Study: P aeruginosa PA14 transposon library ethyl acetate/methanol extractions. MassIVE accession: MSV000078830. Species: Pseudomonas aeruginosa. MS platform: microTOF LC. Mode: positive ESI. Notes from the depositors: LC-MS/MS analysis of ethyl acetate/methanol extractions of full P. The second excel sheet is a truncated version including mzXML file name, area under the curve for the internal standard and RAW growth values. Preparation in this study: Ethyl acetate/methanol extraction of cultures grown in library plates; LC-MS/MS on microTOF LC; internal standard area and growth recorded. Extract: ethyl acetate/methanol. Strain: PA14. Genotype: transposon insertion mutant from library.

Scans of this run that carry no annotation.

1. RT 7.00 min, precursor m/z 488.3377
81.0722   248 | 89.0595   257 | 122.0982   292 | 127.0353   301 | 136.0482   266 | 144.0739   319 | 166.0881   345 | 287.1477   266 | 361.1882   204 | 389.2005   301 | 393.2224   195 | 443.0442   239 | 462.2876   257 | 479.2432   319 | 485.3502   204 | 488.3367   10000

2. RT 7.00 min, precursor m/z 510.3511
211.0847   295 | 227.0501   295 | 273.1549   266 | 373.1595   295 | 375.2064   355 | 466.2570   340 | 495.3400   414 | 499.3631   281 | 507.3770   281 | 510.3490   10000

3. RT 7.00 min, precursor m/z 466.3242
90.9765   514 | 329.2543   2000 | 407.8287   594 | 423.3285   676 | 426.3525   649 | 427.3138   514 | 464.3045   892 | 466.3187   10000

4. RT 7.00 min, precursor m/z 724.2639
279.1128   411 | 333.0396   652 | 359.0518   603 | 361.0543   376 | 369.0704   383 | 377.0608   355 | 399.0775   525 | 415.1185   567 | 433.1227   490 | 627.1797   752 | 667.1966   1305 | 669.2101   695 | 683.2369   10000 | 684.2324   2915 | 685.2300   3462 | 686.2396   731 | 721.3542   745 | 722.3555   497

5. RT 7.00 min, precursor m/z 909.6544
216.8046   182 | 218.9215   182 | 226.9584   211 | 286.1813   2988 | 287.1833   880 | 288.1971   2233 | 289.1975   734 | 298.3151   233 | 327.3271   262 | 335.8351   378 | 430.9087   226 | 465.0053   189 | 486.3020   233 | 619.1686   211 | 683.2222   247 | 853.3154   284 | 906.6898   255 | 909.6534   10000

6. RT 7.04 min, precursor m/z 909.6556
158.9618   456 | 217.1051   723 | 226.9529   1730 | 240.2713   665 | 258.1399   646 | 269.0055   742 | 284.2819   513 | 286.1815   7681 | 287.1848   1996 | 288.1980   10000 | 289.1978   1901 | 291.2395   418 | 362.9196   779 | 386.3639   437 | 493.2854   665 | 562.3867   475 | 827.5017   532 | 909.6529   7832

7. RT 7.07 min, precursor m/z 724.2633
333.0231   273 | 349.0522   211 | 359.0514   523 | 367.0804   234 | 399.0811   706 | 415.1046   339 | 416.1046   339 | 433.1163   336 | 549.2185   577 | 565.9119   230 | 667.1973   1318 | 668.2001   457 | 669.2020   710 | 683.2307   10000 | 684.2393   2810 | 685.2332   3711 | 686.2297   1127 | 703.2348   300

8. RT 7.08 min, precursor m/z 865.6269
221.1427   559 | 245.1861   604 | 252.8711   671 | 260.1397   716 | 294.9546   760 | 321.8823   559 | 394.3341   447 | 430.9171   515 | 465.2236   470 | 477.9306   492 | 527.3629   604 | 528.4174   671 | 532.2928   515 | 865.6230   10000

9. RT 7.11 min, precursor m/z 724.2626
190.1319   576 | 241.1934   625 | 243.1644   691 | 279.1136   789 | 359.0420   1562 | 361.3222   954 | 385.2327   1036 | 399.0703   1365 | 415.0995   1102 | 495.0789   592 | 605.2723   609 | 667.1915   1628 | 668.2089   938 | 669.2003   625 | 683.2321   10000 | 684.2380   2861 | 685.2283   4851 | 686.2375   1069

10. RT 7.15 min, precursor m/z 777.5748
106.9493   980 | 162.9485   952 | 174.9522   700 | 288.1855   1400 | 315.1487   1036 | 360.3301   784 | 362.9363   756 | 372.1627   1008 | 385.3618   532 | 437.2802   700 | 439.1483   728 | 439.2949   1484 | 441.3398   392 | 482.3179   784 | 490.9094   980 | 777.5705   10000

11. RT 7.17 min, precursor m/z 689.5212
184.8952   151 | 199.1313   215 | 221.1530   187 | 429.3191   194 | 620.3112   158 | 644.6610   180 | 650.8583   180 | 689.5180   10000

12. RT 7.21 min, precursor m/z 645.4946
214.1192   459 | 226.9483   547 | 261.1698   296 | 322.9594   340 | 426.3657   311 | 429.2002   311 | 441.4222   311 | 461.2877   311 | 474.1846   784 | 601.3568   281 | 642.4489   444 | 642.9582   533 | 643.4715   251 | 645.4939   10000
